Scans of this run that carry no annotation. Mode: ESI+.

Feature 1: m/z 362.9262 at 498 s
strong (>30%): 226.947 258.209 158.963
medium (5-30%): 327.826 248.882 360.328 343.170 251.158 346.181 360.245
weak (<5%): 347.393

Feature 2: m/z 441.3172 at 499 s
strong (>30%): 441.318 107.036
medium (5-30%): 306.892 326.911 407.207 371.172 399.194 399.242 385.241 439.229 422.359 341.233 157.080 226.947

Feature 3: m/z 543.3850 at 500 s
strong (>30%): 543.380 541.801 294.936
medium (5-30%): 181.093 300.185 498.496 541.296 473.827 269.854 404.921 541.365 540.852 107.964 185.081 479.114 541.427 474.208 540.405

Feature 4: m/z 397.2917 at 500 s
strong (>30%): 397.286
medium (5-30%): 128.945 333.174 317.987 329.237 296.291 338.283 353.271

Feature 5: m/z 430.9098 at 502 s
strong (>30%): 226.950 362.923 294.935 158.962 428.245 311.282 429.258 409.255 365.150 429.317 252.873 227.956 363.926 429.216
medium (5-30%): 428.324 429.379 159.115 396.016

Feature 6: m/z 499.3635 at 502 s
strong (>30%): 362.926 496.318 226.949 228.955 271.285 363.945 364.926 388.848
medium (5-30%): 303.689 460.189 252.889 323.209 480.265 456.826 497.387 456.197

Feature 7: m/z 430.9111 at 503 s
strong (>30%): 226.953 294.939 428.382 249.077 225.941 151.068 362.934
medium (5-30%): 145.902 387.249 429.190 429.305 228.952 408.812 330.199 388.884 429.255 412.329 180.066

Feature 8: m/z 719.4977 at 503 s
strong (>30%): 698.335 172.187 702.380 717.014 490.879 294.930 368.899 349.284 538.910 467.312 362.925 227.953 345.841 242.918 447.907 605.092 715.544 379.917

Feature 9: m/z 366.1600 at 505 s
strong (>30%): 181.201 364.432 320.862 363.658 229.036 272.175 364.191 364.144 317.768 221.242 89.930 123.121
medium (5-30%): 323.166

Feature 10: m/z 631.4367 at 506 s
strong (>30%): 631.437 430.912 226.947 628.895 141.025 357.203
medium (5-30%): 158.960 404.946 294.940 325.309 324.090 325.115 362.925

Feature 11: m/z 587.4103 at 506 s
strong (>30%): 543.295 554.083 563.176 289.185 459.323 545.538 506.237 351.781 584.882 459.971 555.855 285.339 76.021 420.893
medium (5-30%): 360.253

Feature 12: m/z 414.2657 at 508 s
strong (>30%): 359.000 225.083 286.807 371.164 412.298 373.162 393.781 232.091 412.175 371.238 369.235 374.216 388.993 411.307 349.046
medium (5-30%): 137.105

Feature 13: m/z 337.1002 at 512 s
strong (>30%): 337.105
medium (5-30%): 321.261 84.883 223.093 158.960 313.799 226.974 112.043 194.955 270.970
weak (<5%): 274.085

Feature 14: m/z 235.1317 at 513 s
strong (>30%): 235.128
medium (5-30%): 198.876 203.131 220.892 233.056 136.075 233.114 117.873

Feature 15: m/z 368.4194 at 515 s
strong (>30%): 368.423
medium (5-30%): 309.292 251.865 242.109 326.655 366.139 220.154 236.031 323.942 252.874 324.322 301.218 365.709

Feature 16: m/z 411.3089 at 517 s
strong (>30%): 411.309
medium (5-30%): 225.991 271.340 371.160 409.109 409.222 121.062 188.091 135.006 383.302 314.946 132.997 340.160 376.093 372.170 216.858 409.146 146.891

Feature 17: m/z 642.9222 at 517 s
strong (>30%): 642.919 371.177 458.980 623.753 439.914 639.944 313.161 364.393 624.753 372.185 329.222 308.893 640.935 641.414 137.009 635.540 640.437 534.630

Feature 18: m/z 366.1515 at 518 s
strong (>30%): 319.369 291.174 256.998 277.158 301.224 360.914 159.970 98.971 364.287 302.805 363.254 221.244
medium (5-30%): 285.130

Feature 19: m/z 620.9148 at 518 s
strong (>30%): 620.920 618.422 340.362 488.869
medium (5-30%): 570.829 584.876 130.930 200.950 407.248 565.288 618.941 311.294 617.951 609.411 609.446 617.417 617.916 270.990

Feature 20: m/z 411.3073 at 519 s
strong (>30%): 411.306 371.249
medium (5-30%): 250.184 184.884 215.133 370.165 262.113 281.232

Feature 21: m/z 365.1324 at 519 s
strong (>30%): 243.104 226.948 189.064 158.957 258.289 288.887 320.851 363.171 257.969 284.318 363.240 244.805
medium (5-30%): 191.076

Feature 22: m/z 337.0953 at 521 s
strong (>30%): 335.300 321.319 200.942 313.793 235.128 153.130 137.138

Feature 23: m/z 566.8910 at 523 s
strong (>30%): 226.953 362.927 430.905 158.966 294.954 264.131 532.360
medium (5-30%): 533.357 294.926 356.914 506.694 357.109 438.971 227.947 235.136 563.932 565.355 529.457

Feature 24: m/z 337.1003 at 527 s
strong (>30%): 111.116 321.307 184.114 198.181 212.200 225.224 228.037 303.301 199.776 296.950 335.227 223.170
medium (5-30%): 335.256 270.064

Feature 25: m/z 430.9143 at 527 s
strong (>30%): 226.949
medium (5-30%): 294.950 88.994 308.149 227.959 307.123 271.079 158.959 260.096 218.847 362.934 429.231 429.326 86.972 295.090 350.957
weak (<5%): 297.341

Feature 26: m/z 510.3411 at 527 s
strong (>30%): 510.343
medium (5-30%): 463.791 501.988 263.135 372.163 371.161 250.172 472.222 397.289 439.981 382.112 106.952 320.869 507.290 507.864 226.950 375.411
weak (<5%): 446.161

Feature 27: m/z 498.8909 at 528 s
strong (>30%): 226.950 362.925 158.964 430.902 497.389
medium (5-30%): 430.921 287.171 294.928 364.945 467.291 496.318 184.892 334.873 456.835 498.898 272.306 295.087 263.116

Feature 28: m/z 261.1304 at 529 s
strong (>30%): 261.127 259.077 259.109 259.035
medium (5-30%): 222.178 209.173 120.961 254.211 255.832 131.960 208.879 259.154 209.032

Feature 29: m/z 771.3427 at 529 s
strong (>30%): 226.950 634.883
medium (5-30%): 362.925 635.932 706.484 428.728 430.840 769.780 767.870 705.384 145.926 378.909 592.458 452.324 748.933 228.952 298.870 498.902

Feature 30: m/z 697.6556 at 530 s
strong (>30%): 360.322 361.327
medium (5-30%): 430.907 360.381 569.352 358.155 626.825 362.341 695.885 356.891 297.313 694.490 694.998 158.968 308.788 365.128 494.130 696.116

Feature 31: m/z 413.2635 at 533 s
strong (>30%): 413.268 411.306 355.216
medium (5-30%): 301.142 411.239 339.409 371.148 396.425 411.352 353.186 276.930 373.154 310.863 372.174 410.331 118.969 365.059 300.983

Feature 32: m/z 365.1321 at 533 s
strong (>30%): 365.137
medium (5-30%): 329.346 158.966 336.916 359.309 159.970 358.028 252.871 226.951 362.747 331.027
weak (<5%): 347.267 229.108 75.881

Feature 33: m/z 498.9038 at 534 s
strong (>30%): 226.952
medium (5-30%): 480.309 496.824 320.873 452.379 158.962 333.153 495.689 497.253 496.336 119.091 160.963 294.939 362.935 388.134 479.324 210.118 227.956

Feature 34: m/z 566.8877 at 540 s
strong (>30%): 430.907 158.969 498.896 226.952 362.922 219.157 470.497 353.717 414.284 398.809 243.244 498.933 337.109 432.916 535.846 140.045 431.921
medium (5-30%): 366.898

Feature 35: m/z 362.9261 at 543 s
strong (>30%): 226.953 158.965
medium (5-30%): 219.977 159.965 188.982 252.880 293.142 361.339 182.938 252.090 319.296 221.212 360.327 360.427 361.210 361.149 361.255 227.944

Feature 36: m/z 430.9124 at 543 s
strong (>30%): 226.953 362.924 294.937 158.964
medium (5-30%): 397.210 428.222 428.440 429.310 429.169 430.916 257.973 364.945 159.960 360.325 227.947 232.086 315.229 363.938

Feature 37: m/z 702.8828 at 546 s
strong (>30%): 226.950 430.905 566.886 498.901 158.964 634.885
medium (5-30%): 700.167 432.913 681.481 567.905 697.983 115.040 227.947 306.311 579.978 337.099 338.335 339.790

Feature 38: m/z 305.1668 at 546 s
strong (>30%): 238.906 199.048 245.871 303.111 289.216 303.150

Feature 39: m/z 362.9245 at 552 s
strong (>30%): 226.950 158.961
medium (5-30%): 361.164 326.211 113.935 182.220 347.197 151.102 361.200 182.115 227.953 345.678 300.007 142.991 354.849 109.938 158.987 167.034

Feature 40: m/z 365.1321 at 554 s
strong (>30%): 365.133
medium (5-30%): 158.962 226.946 363.198 161.021 295.094 362.333 362.743 165.084 315.890 227.944 170.905 199.056 230.989 257.091 346.911 161.107
weak (<5%): 244.101

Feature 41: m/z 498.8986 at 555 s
strong (>30%): 226.951
medium (5-30%): 227.963 255.234 294.945 363.932 430.191 430.344 226.899 296.028 226.878 362.929 459.117 194.974 252.873 479.097 429.313 496.269

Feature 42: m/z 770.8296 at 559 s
strong (>30%): 226.952 430.918 634.891
medium (5-30%): 294.942 158.965 709.751 431.927 766.897 702.877 733.193 718.469 566.889 676.869 740.510 744.652 746.859 761.386 318.016

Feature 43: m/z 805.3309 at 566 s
strong (>30%): 226.953 362.929 779.907 805.329 773.512 788.647 410.307 525.357 784.728 634.879 744.495 802.305 674.950 782.110 803.531 779.763 767.600 564.244

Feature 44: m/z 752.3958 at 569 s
strong (>30%): 709.384 711.376 710.387 693.348
medium (5-30%): 653.301 696.379 749.494 473.143 315.056 739.069 695.352 750.008 533.904 441.322 750.490 241.002 738.150 315.088

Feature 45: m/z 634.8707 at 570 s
strong (>30%): 430.915 362.929 158.966 632.324
medium (5-30%): 226.950 462.185 283.266 420.893 294.939 432.917 434.282 299.184 632.435 431.929 500.901 265.962 424.219 632.114

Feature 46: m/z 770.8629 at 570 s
strong (>30%): 226.953 634.870 362.924 635.884 430.920
medium (5-30%): 566.878 702.845 767.761 768.004 712.274 767.547 769.053 161.017 380.274 439.819 313.292 380.355 699.583

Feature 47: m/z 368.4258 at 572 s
strong (>30%): 368.426
medium (5-30%): 366.140 320.873 342.345 150.901 331.187 258.891 299.187 202.808 88.005 150.835 329.252 324.327 325.212 343.978 354.257

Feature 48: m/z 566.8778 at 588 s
strong (>30%): 362.925 226.952 430.909 363.923
medium (5-30%): 294.941 235.137 284.909 532.351 90.048 122.909 120.076 215.904 227.955 431.911 385.125 280.245 366.239 443.290

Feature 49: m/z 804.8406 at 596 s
strong (>30%): 226.953 802.589 430.917 362.923 801.722 802.096 802.795 125.943 182.096 783.959 801.881 134.877 348.299 498.898 434.156 736.868
medium (5-30%): 634.893 802.477

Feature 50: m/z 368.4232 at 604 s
strong (>30%): 368.428
medium (5-30%): 304.757 342.226 341.240 247.243 335.011 340.212 111.041 130.073 327.192 313.309 313.662 222.190 268.258 299.187 285.285 296.178 259.240

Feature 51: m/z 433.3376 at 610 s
strong (>30%): 390.341 413.101 275.173 431.304 240.980 304.216 407.288 188.102 431.398 119.893 311.290 169.021 419.372 431.200 185.117 262.925 332.194 352.188

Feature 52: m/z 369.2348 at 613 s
strong (>30%): 298.216 333.276 348.206 337.680 260.234 308.928 327.272 336.886 241.057 299.235 345.197 323.219 328.198 239.231 355.812 139.885 344.742 273.255

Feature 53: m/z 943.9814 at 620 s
strong (>30%): 943.983 815.789
medium (5-30%): 861.889 923.753 242.927 530.818 648.531 413.243 769.685 851.136 554.856 913.204 927.174 814.760 880.210 814.721
weak (<5%): 908.902 83.995

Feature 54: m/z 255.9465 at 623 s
strong (>30%): 137.976 238.226 198.943 232.929 239.974 168.080 215.925 181.157 214.016 192.893 252.902 195.066 237.222 231.891

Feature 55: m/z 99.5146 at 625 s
strong (>30%): 99.513
medium (5-30%): 90.517

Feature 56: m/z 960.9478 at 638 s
strong (>30%): 921.686 615.698 892.286 823.145 507.371 936.136 307.887 475.267 243.089 918.607 944.833 958.982 773.119 938.250 956.179 674.779 957.982 583.707

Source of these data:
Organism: Homo sapiens
Mass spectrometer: maXis
Material: skin swab
Study: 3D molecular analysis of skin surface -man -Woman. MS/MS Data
